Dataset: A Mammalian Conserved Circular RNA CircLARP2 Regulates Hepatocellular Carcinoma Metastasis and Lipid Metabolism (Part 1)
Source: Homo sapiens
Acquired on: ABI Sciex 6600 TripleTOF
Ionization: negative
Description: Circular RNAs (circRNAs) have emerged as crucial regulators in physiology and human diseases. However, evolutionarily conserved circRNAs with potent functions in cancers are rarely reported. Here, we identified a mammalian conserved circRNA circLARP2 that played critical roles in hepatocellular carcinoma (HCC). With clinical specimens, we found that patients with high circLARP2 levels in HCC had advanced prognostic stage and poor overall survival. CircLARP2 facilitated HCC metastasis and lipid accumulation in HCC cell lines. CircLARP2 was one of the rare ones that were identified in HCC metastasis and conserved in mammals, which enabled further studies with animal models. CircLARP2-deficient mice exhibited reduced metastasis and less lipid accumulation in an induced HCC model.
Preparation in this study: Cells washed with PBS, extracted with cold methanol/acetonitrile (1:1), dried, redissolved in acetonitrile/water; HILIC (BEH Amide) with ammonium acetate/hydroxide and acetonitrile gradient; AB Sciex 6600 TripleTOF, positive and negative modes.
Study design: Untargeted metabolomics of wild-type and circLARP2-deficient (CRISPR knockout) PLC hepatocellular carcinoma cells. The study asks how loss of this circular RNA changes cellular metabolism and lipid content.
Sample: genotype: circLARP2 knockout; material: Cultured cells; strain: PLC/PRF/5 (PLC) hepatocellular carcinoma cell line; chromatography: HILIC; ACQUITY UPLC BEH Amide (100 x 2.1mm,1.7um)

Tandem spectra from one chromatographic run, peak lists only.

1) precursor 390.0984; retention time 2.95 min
|peak_mz|rel. int.|
|:-:|:-:|
|390.1026|100|
|344.0885|50|
|332.0981|50|
|330.0808|50|
|302.0785|50|
|300.0622|25|
|272.0674|50|
|271.0694|25|
|258.9196|50|
|241.0690|25|
|230.0644|50|
|134.0523|50|
|113.0233|25|
|110.0702|25|
|101.0041|50|
|99.0073|25|
|75.0061|25|
|44.9995|50|

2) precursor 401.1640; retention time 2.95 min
|peak_mz|rel. int.|
|:-:|:-:|
|258.1244|6|
|257.1095|100|
|214.0571|21|
|143.0470|30|
|99.0563|12|
|58.0317|9|

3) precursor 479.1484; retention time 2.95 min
|peak_mz|rel. int.|
|:-:|:-:|
|417.1171|7|
|345.1031|3|
|344.0911|100|
|343.0909|3|
|343.0180|3|
|283.2635|3|
|282.2499|5|
|254.2202|8|
|142.0638|3|
|134.0458|3|

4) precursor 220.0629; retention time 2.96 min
|peak_mz|rel. int.|
|:-:|:-:|
|118.0327|100|
|61.9890|100|
|47.0007|100|
|46.9930|100|

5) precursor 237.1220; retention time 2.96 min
|peak_mz|rel. int.|
|:-:|:-:|
|195.1215|50|
|195.1078|50|
|114.9345|50|
|94.9244|50|
|88.0378|50|
|78.9221|100|
|66.0345|100|

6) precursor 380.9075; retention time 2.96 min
|peak_mz|rel. int.|
|:-:|:-:|
|362.8835|50|
|318.8810|100|
|229.1000|50|
|42.9994|100|

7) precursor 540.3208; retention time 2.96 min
|peak_mz|rel. int.|
|:-:|:-:|
|490.3273|100|
|490.2962|14|
|450.2743|7|
|406.1190|14|
|405.1200|27|
|405.1087|14|
|384.1779|7|
|305.2470|14|
|271.0625|14|
|270.0709|14|
|227.1983|7|
|224.0682|7|
|134.0442|34|

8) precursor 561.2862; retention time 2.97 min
|peak_mz|rel. int.|
|:-:|:-:|
|561.2814|67|
|541.1485|33|
|509.3449|100|
|509.3259|33|
|499.2413|33|
|490.3398|67|
|490.3211|100|
|481.3364|33|
|481.3148|100|
|284.2695|33|
|283.2541|33|
|134.0426|33|
|110.9668|33|

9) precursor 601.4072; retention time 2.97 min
|peak_mz|rel. int.|
|:-:|:-:|
|601.4020|100|
|583.1316|19|
|583.1010|10|
|578.3131|10|
|552.3192|19|
|552.2994|29|
|528.3173|29|
|528.2883|29|
|333.0206|10|
|327.2278|19|
|308.0447|10|
|308.0323|19|
|303.2495|10|
|303.2324|38|
|283.2375|10|

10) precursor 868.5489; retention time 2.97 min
|peak_mz|rel. int.|
|:-:|:-:|
|868.5436|100|
|832.5734|19|
|832.5532|37|
|601.4020|37|
|552.3093|19|
|528.2947|19|
|327.2278|19|
|303.2348|19|
|92.9321|19|

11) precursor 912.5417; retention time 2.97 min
|peak_mz|rel. int.|
|:-:|:-:|
|912.5311|100|
|868.5436|66|
|868.4857|9|
|601.3986|9|
|210.8315|9|
|92.9294|9|

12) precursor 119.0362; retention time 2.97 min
|peak_mz|rel. int.|
|:-:|:-:|
|59.0163|100|

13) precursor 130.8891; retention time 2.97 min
|peak_mz|rel. int.|
|:-:|:-:|
|130.8890|100|
|59.0142|100|

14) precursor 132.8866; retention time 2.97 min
|peak_mz|rel. int.|
|:-:|:-:|
|97.9365|100|

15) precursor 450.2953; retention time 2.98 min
|peak_mz|rel. int.|
|:-:|:-:|
|432.0858|33|
|316.0769|33|
|297.0662|33|
|287.0505|33|
|253.2108|33|
|151.0357|33|
|144.8678|33|
|134.0523|33|
|134.0475|100|
|75.0073|33|

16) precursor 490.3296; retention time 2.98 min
|peak_mz|rel. int.|
|:-:|:-:|
|455.0156|33|
|451.1722|33|
|450.3071|33|
|450.2922|100|
|337.9931|33|
|303.9767|33|
|265.2549|33|
|258.9219|33|
|253.2153|33|
|224.0703|100|
|198.0451|33|
|197.9660|33|
|196.0372|33|
|195.9723|67|
|193.9730|33|
|142.9714|33|
|78.9571|33|

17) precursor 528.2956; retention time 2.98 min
|peak_mz|rel. int.|
|:-:|:-:|
|528.2979|12|
|490.3584|12|
|490.3398|24|
|490.3055|24|
|478.3108|36|
|478.2770|36|
|450.2802|12|
|331.2358|12|
|329.2440|12|
|303.2348|47|
|259.2476|12|
|259.2318|12|
|253.2197|100|
|251.2025|12|
|224.0682|12|
|177.0308|12|
|99.0577|12|

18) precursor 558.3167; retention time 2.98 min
|peak_mz|rel. int.|
|:-:|:-:|
|528.2850|4|
|508.3338|30|
|507.3427|9|
|507.3205|8|
|506.3304|48|
|478.3292|4|
|478.2954|6|
|478.2739|4|
|303.2348|6|
|283.2612|14|
|282.2499|8|
|281.2475|100|
|253.2108|6|
|242.0780|4|
|224.0661|4|

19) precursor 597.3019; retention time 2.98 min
|peak_mz|rel. int.|
|:-:|:-:|
|597.3016|100|
|579.2901|10|
|519.2711|10|
|508.3528|20|
|508.3243|15|
|506.3241|56|
|437.2623|10|
|437.2359|5|
|419.2521|10|
|313.0266|5|
|303.2250|5|
|283.2635|10|
|282.2428|10|
|281.2711|5|
|281.2428|64|
|224.0682|5|
|152.9951|25|

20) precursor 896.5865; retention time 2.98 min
|peak_mz|rel. int.|
|:-:|:-:|
|861.6129|15|
|861.5840|15|
|860.5903|94|
|858.5758|29|
|698.5594|15|
|680.5498|15|
|680.5131|15|
|598.2944|15|
|597.3359|15|
|597.2913|100|
|597.2501|15|
|519.2487|15|
|508.3465|29|
|437.2799|15|
|437.2505|29|
|283.2565|15|
|281.2381|15|
|153.0003|15|

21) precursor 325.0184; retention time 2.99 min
|peak_mz|rel. int.|
|:-:|:-:|
|288.9964|50|
|281.0850|50|
|265.1404|50|
|263.0784|50|
|236.0686|100|
|225.0916|50|
|222.9905|50|
|210.0569|50|
|164.9878|50|
|164.9770|50|
|148.8643|50|
|100.0109|100|
|92.9253|50|

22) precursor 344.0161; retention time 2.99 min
|peak_mz|rel. int.|
|:-:|:-:|
|308.0274|33|
|290.0245|67|
|257.1275|33|
|257.1140|67|
|214.0633|33|
|214.0509|100|
|186.0495|33|
|178.9711|33|
|160.9715|33|
|92.9199|33|

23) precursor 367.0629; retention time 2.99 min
|peak_mz|rel. int.|
|:-:|:-:|
|331.0823|38|
|308.0373|38|
|257.1140|19|
|241.0646|38|
|224.0661|19|
|214.0489|19|
|199.0410|19|
|198.0431|100|
|186.0495|19|
|154.0484|38|
|152.0338|19|
|124.0396|19|
|122.0243|38|
|110.0200|19|
|94.0244|19|
|78.0346|19|
|74.0200|19|

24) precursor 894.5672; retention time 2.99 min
|peak_mz|rel. int.|
|:-:|:-:|
|894.5636|100|
|859.5518|6|
|858.5593|19|
|530.3217|12|
|529.3029|6|
|507.3268|6|
|506.3177|31|
|305.2519|12|
|281.2475|25|

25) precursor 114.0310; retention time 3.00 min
|peak_mz|rel. int.|
|:-:|:-:|
|42.0010|100|

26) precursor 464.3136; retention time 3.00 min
|peak_mz|rel. int.|
|:-:|:-:|
|432.3400|33|
|432.3107|66|
|375.2246|33|
|270.1494|16|
|267.2657|33|
|250.9687|16|
|239.2399|33|
|239.2268|33|
|224.0745|100|
|197.9700|33|
|196.0431|96|
|195.9782|33|
|168.0412|49|
|144.9642|16|
|142.9747|16|
|140.0113|16|
|89.9693|16|
|78.9571|49|

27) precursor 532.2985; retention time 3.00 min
|peak_mz|rel. int.|
|:-:|:-:|
|506.3114|9|
|480.3103|24|
|335.2887|5|
|307.2535|5|
|282.2476|5|
|281.2499|100|
|257.2380|5|
|256.2428|5|
|256.2271|5|
|255.2316|40|
|242.0802|7|
|224.0619|5|

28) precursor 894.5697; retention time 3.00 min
|peak_mz|rel. int.|
|:-:|:-:|
|894.5678|82|
|884.5516|7|
|884.5266|7|
|884.5015|9|
|883.5865|22|
|883.5280|100|
|858.5799|17|

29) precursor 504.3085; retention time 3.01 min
|peak_mz|rel. int.|
|:-:|:-:|
|504.3120|12|
|500.2842|6|
|468.2142|6|
|450.2773|6|
|307.2658|12|
|303.2372|24|
|279.2340|100|
|259.2363|6|
|242.0780|6|
|224.0724|12|

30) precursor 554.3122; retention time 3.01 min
|peak_mz|rel. int.|
|:-:|:-:|
|554.3156|58|
|504.3025|72|
|492.3206|14|
|492.3019|29|
|492.2863|29|
|480.3104|77|
|357.2815|58|
|330.2596|14|
|329.2695|29|
|329.2542|14|
|329.2440|72|
|327.2278|29|
|285.2393|14|
|279.2363|100|
|267.2220|29|
|255.2294|58|
|242.0802|14|
|224.0577|14|

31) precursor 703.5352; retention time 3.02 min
|peak_mz|rel. int.|
|:-:|:-:|
|703.5447|100|
|595.2806|46|
|554.3189|15|
|435.2461|15|
|435.2314|15|
|408.9812|15|
|78.9584|15|

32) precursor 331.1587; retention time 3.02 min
|peak_mz|rel. int.|
|:-:|:-:|
|258.9242|100|
|240.9010|25|
|214.9132|25|
|198.0372|25|
|154.0537|25|
|124.0427|25|
|122.0274|25|
|122.0181|25|
|121.0283|25|
|111.0453|25|
|95.0189|25|
|94.0312|100|
|78.0421|75|
|66.0345|25|
|42.0010|25|

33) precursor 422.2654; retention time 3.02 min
|peak_mz|rel. int.|
|:-:|:-:|
|347.2312|50|
|340.2132|50|
|303.0587|50|
|196.0451|100|
|134.0442|100|
|78.9571|50|

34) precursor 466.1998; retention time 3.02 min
|peak_mz|rel. int.|
|:-:|:-:|
|422.2496|50|
|400.2448|50|
|400.2167|100|
|255.2384|50|
|255.2249|50|
|241.2130|100|
|239.1464|50|
|224.9419|50|
|197.9700|100|
|173.0267|50|
|142.9579|50|
|134.0442|50|

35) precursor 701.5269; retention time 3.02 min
|peak_mz|rel. int.|
|:-:|:-:|
|701.5224|100|
|684.2828|8|
|492.3487|24|
|492.3144|16|
|474.0365|8|
|448.1211|8|
|267.2312|32|
|198.9538|8|

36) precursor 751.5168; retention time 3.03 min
|peak_mz|rel. int.|
|:-:|:-:|
|702.5201|25|
|701.5150|100|
|701.4703|12|
|492.3331|12|
|92.9267|12|

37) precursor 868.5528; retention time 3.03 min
|peak_mz|rel. int.|
|:-:|:-:|
|861.6129|12|
|861.5964|17|
|861.5675|17|
|861.5304|29|
|861.4809|6|
|860.6027|100|
|860.5284|23|
|860.4790|6|
|860.4337|6|
|857.8842|6|
|832.5775|35|
|832.5491|23|
|680.5425|6|

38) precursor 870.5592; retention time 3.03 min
|peak_mz|rel. int.|
|:-:|:-:|
|870.5656|100|
|868.6016|13|
|868.5684|49|
|861.5964|6|
|861.5757|13|
|861.5098|6|
|860.6109|19|
|860.5491|6|
|860.5202|6|
|860.5079|13|
|834.6141|6|
|834.5369|6|
|833.5630|13|
|832.6099|13|
|832.5734|32|
|832.5045|13|
|698.5222|6|
|270.7919|6|

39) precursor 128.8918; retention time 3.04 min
|peak_mz|rel. int.|
|:-:|:-:|
|80.9687|100|

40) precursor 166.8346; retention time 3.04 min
|peak_mz|rel. int.|
|:-:|:-:|
|162.0448|22|
|144.0301|7|
|121.0222|7|
|120.0164|7|
|119.0348|100|
|92.0241|29|
|67.0282|7|

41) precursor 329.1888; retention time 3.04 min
|peak_mz|rel. int.|
|:-:|:-:|
|257.9236|100|
|208.1692|50|
|195.1039|50|
|142.9747|100|
|140.9773|50|
|104.0559|50|
|74.0333|50|

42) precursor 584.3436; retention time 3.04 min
|peak_mz|rel. int.|
|:-:|:-:|
|534.3516|100|
|532.3331|18|
|524.2654|36|
|481.3057|18|
|480.2889|45|
|329.2263|9|
|328.2276|9|
|327.2330|36|
|309.2766|27|
|307.2561|18|
|305.2397|9|
|292.0958|9|
|285.2607|9|
|283.2305|9|
|256.2294|9|
|255.2317|45|
|224.0619|9|
|134.0410|9|

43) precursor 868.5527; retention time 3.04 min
|peak_mz|rel. int.|
|:-:|:-:|
|868.5521|100|
|832.5817|29|
|832.5452|14|
|584.3165|5|
|584.2418|9|
|535.3557|5|
|534.3548|9|
|534.3191|5|
|532.3396|9|
|524.2751|5|
|480.3012|14|
|328.2327|5|
|327.2279|5|
|309.2692|5|
|154.8885|5|

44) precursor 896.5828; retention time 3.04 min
|peak_mz|rel. int.|
|:-:|:-:|
|896.5822|100|
|893.7781|1|
|893.7529|1|
|893.7277|2|
|868.5562|5|
|861.6172|1|
|861.5759|1|
|860.6193|12|
|858.5924|1|
|832.5939|1|
|832.5736|2|

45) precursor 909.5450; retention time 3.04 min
|peak_mz|rel. int.|
|:-:|:-:|
|909.5540|33|
|897.5754|8|
|897.5123|3|
|896.5738|100|
|893.7781|3|
|868.5438|3|
|868.5065|3|
|861.6007|3|
|860.5740|17|
|858.5966|3|
|858.5595|3|
|832.5858|3|

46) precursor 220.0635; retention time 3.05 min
|peak_mz|rel. int.|
|:-:|:-:|
|46.9959|100|

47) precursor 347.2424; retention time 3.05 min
|peak_mz|rel. int.|
|:-:|:-:|
|347.2392|100|
|329.2492|32|
|329.2288|48|
|328.9255|16|
|273.1811|16|
|215.1275|16|
|201.1220|32|
|181.1281|16|
|171.0988|16|
|78.9584|16|

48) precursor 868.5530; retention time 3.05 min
|peak_mz|rel. int.|
|:-:|:-:|
|833.5875|20|
|832.5574|80|
|832.5087|20|
|604.3521|20|
|555.3218|20|
|554.3223|80|
|553.2939|20|
|552.3127|100|
|552.2863|40|
|504.2995|20|
|329.2492|60|
|327.2355|20|
|327.2279|60|
|85.9944|20|

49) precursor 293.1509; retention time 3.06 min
|peak_mz|rel. int.|
|:-:|:-:|
|265.0673|100|

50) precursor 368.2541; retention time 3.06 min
|peak_mz|rel. int.|
|:-:|:-:|
|284.0919|50|
|246.0469|50|
|198.0373|100|
|155.0442|50|
|149.0529|50|

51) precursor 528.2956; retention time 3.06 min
|peak_mz|rel. int.|
|:-:|:-:|
|524.2654|13|
|479.3102|9|
|479.2855|9|
|478.2863|100|
|331.2512|18|
|327.2304|55|
|304.2365|9|
|303.2349|93|
|283.2400|32|
|254.2225|9|
|253.2176|96|
|242.0890|9|
|224.0724|25|
|214.0469|9|
|196.0353|4|
|191.1730|4|
|168.0413|4|
|78.9646|4|

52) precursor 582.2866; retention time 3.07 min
|peak_mz|rel. int.|
|:-:|:-:|
|532.3396|38|
|530.3250|51|
|528.3045|63|
|524.2654|63|
|508.3244|63|
|506.3178|25|
|437.2624|25|
|327.2355|63|
|305.2446|25|
|303.2324|100|
|283.2731|13|
|283.2542|25|
|283.2376|13|
|281.2429|13|
|214.0366|13|
|205.1977|13|
|196.0471|13|
|153.0004|25|

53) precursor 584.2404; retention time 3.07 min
|peak_mz|rel. int.|
|:-:|:-:|
|584.2384|50|
|532.3299|50|
|528.2916|50|
|526.3040|75|
|526.2814|50|
|525.2729|50|
|524.2976|75|
|524.2719|100|
|329.2518|50|
|327.2381|100|
|309.2692|25|
|305.2544|50|
|303.2177|25|
|283.2589|75|
|283.2423|50|
|281.2476|25|
|229.1894|25|
|214.0510|25|

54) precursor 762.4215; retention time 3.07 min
|peak_mz|rel. int.|
|:-:|:-:|
|762.4263|100|
|744.3804|11|
|675.4642|11|
|584.2418|11|
|534.3483|33|
|526.2814|22|
|524.2622|11|
|508.3307|11|
|508.3117|11|
|327.2203|11|
|309.2766|22|

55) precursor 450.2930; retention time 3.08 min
|peak_mz|rel. int.|
|:-:|:-:|
|450.2892|100|
|389.2400|12|
|389.2206|12|
|376.2242|12|
|318.0836|12|
|256.2338|12|
|253.2577|12|
|253.2309|12|
|253.2153|62|
|196.0372|62|
|152.9916|12|
|140.0180|38|
|134.0458|12|
|78.9571|25|

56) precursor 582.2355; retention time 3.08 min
|peak_mz|rel. int.|
|:-:|:-:|
|582.2395|9|
|530.3313|6|
|524.2782|28|
|524.2589|6|
|508.3369|9|
|506.3177|6|
|462.2980|9|
|437.2682|6|
|327.2278|12|
|327.2126|6|
|304.2315|6|
|303.2299|100|
|283.2706|6|
|283.2446|9|
|259.2408|6|
|214.0489|6|
|205.1956|6|
|196.0451|6|

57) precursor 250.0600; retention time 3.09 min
|peak_mz|rel. int.|
|:-:|:-:|
|147.0304|100|
|82.0457|100|

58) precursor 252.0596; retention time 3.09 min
|peak_mz|rel. int.|
|:-:|:-:|
|198.9498|50|
|197.9561|100|
|82.0394|50|

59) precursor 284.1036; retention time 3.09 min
|peak_mz|rel. int.|
|:-:|:-:|
|94.9244|67|
|92.9307|100|
|41.9982|100|

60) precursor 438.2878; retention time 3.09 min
|peak_mz|rel. int.|
|:-:|:-:|
|377.2333|100|
|243.0737|50|
|240.2406|50|
|198.0431|100|
|197.0320|50|
|196.0333|100|
|140.0080|100|
|78.9596|100|
